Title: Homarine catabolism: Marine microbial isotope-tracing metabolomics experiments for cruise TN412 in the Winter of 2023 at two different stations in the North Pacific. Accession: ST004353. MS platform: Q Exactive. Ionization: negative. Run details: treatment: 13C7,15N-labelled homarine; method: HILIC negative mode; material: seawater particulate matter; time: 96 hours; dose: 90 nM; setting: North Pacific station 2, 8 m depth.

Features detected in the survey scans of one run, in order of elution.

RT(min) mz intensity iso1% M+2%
11.17 88.003 1.1e5 - -
11.17 174.077 9.8e4 - -
11.17 345.131 4.7e4 - -
11.18 146.866 4.6e5 - -
11.18 148.863 1.6e5 - -
11.18 236.114 8.3e4 - -
11.18 63.991 4.9e4 - -
11.20 92.959 3.7e5 - -
11.20 118.050 1.9e5 - -
11.20 61.001 1.3e5 - -
11.20 159.905 1.2e5 - -
11.20 286.106 1.1e5 - -
11.20 210.931 7.9e4 - -
11.20 93.960 5.9e4 - -
11.21 94.956 1.4e5 - -
11.21 208.934 1.3e5 - -
11.21 108.936 1.1e5 - -
11.21 74.961 1.0e5 - -
11.21 188.879 6.8e4 - -
11.21 168.916 5.7e4 - -
11.21 170.913 4.6e4 - -
11.23 182.929 6.6e4 - -
11.25 168.835 2.3e5 - -
11.25 172.829 1.8e5 - -
11.25 169.833 6.6e4 - -
11.25 150.950 6.0e4 - -
11.25 228.089 5.9e4 - -
11.26 80.964 4.0e5 - -
11.26 170.832 4.0e5 - -
11.26 61.001 3.4e5 - -
11.26 174.828 9.7e4 - -
11.26 191.056 6.0e4 - -
11.28 131.035 2.9e5 - -
11.29 162.838 2.5e5 - -
11.29 197.807 2.0e5 - -
11.29 195.810 1.5e5 - -
11.29 312.130 9.7e4 - -
11.29 72.992 9.1e4 - -
11.29 92.049 8.4e4 - -
11.29 61.027 6.5e4 - -
11.29 155.035 5.3e4 - -
11.34 172.976 6.5e4 - -
11.35 166.054 3.2e5 13 -
11.35 82.040 3.1e5 - -
11.39 138.066 1.2e5 - -
11.40 129.018 4.2e5 6 -
11.40 61.002 2.1e5 - -
11.40 151.039 4.6e4 - -
11.42 85.028 1.6e5 - -
11.42 188.093 4.5e4 - -
11.43 115.039 1.2e5 - -
11.43 211.082 8.9e4 - -
11.47 61.017 4.8e5 - -
11.47 61.002 1.9e5 - -
11.47 154.061 1.0e5 - -
11.47 214.081 9.9e4 - -
11.47 152.970 5.2e4 - -
11.47 163.999 5.2e4 - -
11.48 271.004 6.2e4 - -
11.48 200.057 6.2e4 - -
11.48 199.062 6.1e4 - -
11.48 224.094 5.8e4 - -
11.48 158.035 4.9e4 - -
11.48 212.236 4.6e4 - -
11.50 105.045 4.5e5 - -
11.50 61.017 3.0e5 - -
11.50 79.956 2.4e5 - -
11.50 243.099 9.6e4 - -
11.51 81.045 3.6e5 - -
11.51 84.044 5.1e4 - -
11.51 211.073 5.0e4 - -
11.51 84.027 4.4e4 - -
11.53 101.060 1.4e5 - -
11.53 125.003 1.2e5 - -
11.53 304.071 1.1e5 - -
11.53 228.064 7.9e4 - -
11.53 163.986 7.4e4 - -
11.54 165.040 1.2e5 - -
11.54 103.998 4.7e4 - -
11.56 88.039 2.6e5 - -
11.56 61.115 1.3e5 - -
11.56 181.026 6.7e4 - -
11.56 481.046 4.6e4 - -
11.57 98.966 3.6e5 - -
11.57 107.024 2.1e5 - -
11.57 115.075 2.1e5 - -
11.57 141.003 4.6e4 - -
11.59 172.009 8.3e4 - -
11.59 185.046 6.2e4 - -
11.60 330.061 5.6e4 - -
11.62 89.023 3.2e5 - -
11.62 292.072 1.2e5 - -
11.62 226.048 1.1e5 - -
11.62 157.011 4.5e4 - -
11.64 197.021 5.1e5 - -
11.64 113.023 3.1e5 - -
11.64 78.958 2.8e5 - -
11.64 179.055 2.2e5 - -
11.64 242.080 1.5e5 - -
11.64 237.002 1.0e5 - -
11.64 192.988 9.9e4 - -
11.64 143.034 9.4e4 - -
11.64 242.052 8.6e4 - -
11.64 315.039 5.7e4 - -
11.64 359.120 5.7e4 - -
11.65 152.995 1.0e5 - -
11.67 61.017 4.3e5 - -
11.67 87.008 1.2e5 - -
11.67 294.069 5.2e4 - -
11.69 61.001 4.1e5 - -
11.69 96.976 3.4e5 - -
11.69 101.023 2.9e5 - -
11.69 178.036 9.1e4 - -
11.69 237.124 7.9e4 - -
11.69 117.091 7.5e4 - -
11.69 212.131 4.6e4 - -
11.70 321.049 8.6e4 - -
11.70 232.924 8.1e4 - -
11.70 169.051 6.5e4 - -
11.70 61.004 5.6e4 - -
11.72 146.071 1.9e5 - -
11.72 116.927 1.5e5 - -
11.72 95.975 1.5e5 - -
11.72 146.035 1.3e5 - -
11.72 174.954 1.1e5 - -
11.72 77.968 1.0e5 - -
11.72 107.037 8.2e4 - -
11.72 176.082 6.8e4 - -
11.72 176.057 5.9e4 - -
11.72 241.084 5.7e4 - -
11.72 134.054 4.9e4 - -
11.72 150.937 4.8e4 - -
11.73 121.051 4.4e5 - -
11.73 122.035 4.2e5 - -
11.73 208.934 3.3e5 - -
11.73 134.960 2.2e5 - -
11.73 78.966 8.0e4 - -
11.73 137.046 7.6e4 - -
11.73 61.036 7.5e4 - -
11.73 145.013 4.9e4 - -
11.75 173.957 1.3e5 - -
11.75 210.931 1.2e5 - -
11.75 125.071 5.3e4 - -
11.75 286.912 5.2e4 - -
11.76 61.115 1.8e5 - -
11.76 96.984 9.3e4 - -
11.76 194.905 8.2e4 - -
11.76 155.946 7.1e4 - -
11.78 61.002 1.7e5 - -
11.79 171.138 5.1e4 - -
11.82 214.080 1.2e5 - -
11.82 280.104 1.0e5 - -
11.82 93.045 5.4e4 - -
11.84 191.056 2.7e5 - -
11.84 127.050 1.4e5 - -
11.85 128.034 6.9e4 - -
11.85 167.043 6.2e4 - -
11.87 267.072 2.4e5 - -
11.87 168.015 6.7e4 - -
11.87 259.041 4.5e4 - -
11.90 146.058 6.4e4 - -
11.90 185.041 5.5e4 - -
11.91 146.064 8.6e4 - -
11.91 241.012 7.9e4 - -
11.93 119.024 1.8e5 - -
11.94 152.985 2.3e5 - -
11.94 170.996 1.8e5 - -
11.94 331.115 1.0e5 - -
11.96 131.045 2.5e5 - -
11.96 194.905 4.9e4 - -
11.98 110.035 3.1e5 - -
11.98 76.987 2.8e5 - -
11.98 61.027 7.2e4 - -
11.98 119.035 5.3e4 - -
11.98 115.050 4.8e4 - -
11.99 61.017 2.2e5 - -
11.99 172.976 1.2e5 - -
11.99 151.039 4.6e4 - -
11.99 87.019 4.6e4 - -
12.01 211.912 5.3e4 - -
12.05 140.965 2.2e5 - -
12.07 180.957 1.2e5 - -
12.10 119.024 1.5e5 - -
12.10 131.045 6.9e4 - -
12.10 117.019 6.4e4 - -
12.10 123.030 4.5e4 - -
12.11 214.082 1.1e5 - -
12.11 122.966 5.0e4 - -
12.13 80.964 5.0e5 - -
12.13 61.017 2.6e5 - -
12.13 168.041 4.8e4 - -
12.13 123.067 4.5e4 - -
12.15 190.974 9.0e4 - -
12.19 166.022 1.2e5 - -
12.19 238.949 6.2e4 - -
12.19 191.975 4.6e4 - -
12.21 61.027 6.4e4 - -
12.22 61.017 4.3e5 - -
12.22 341.109 1.9e5 - -
12.22 206.952 6.6e4 - -
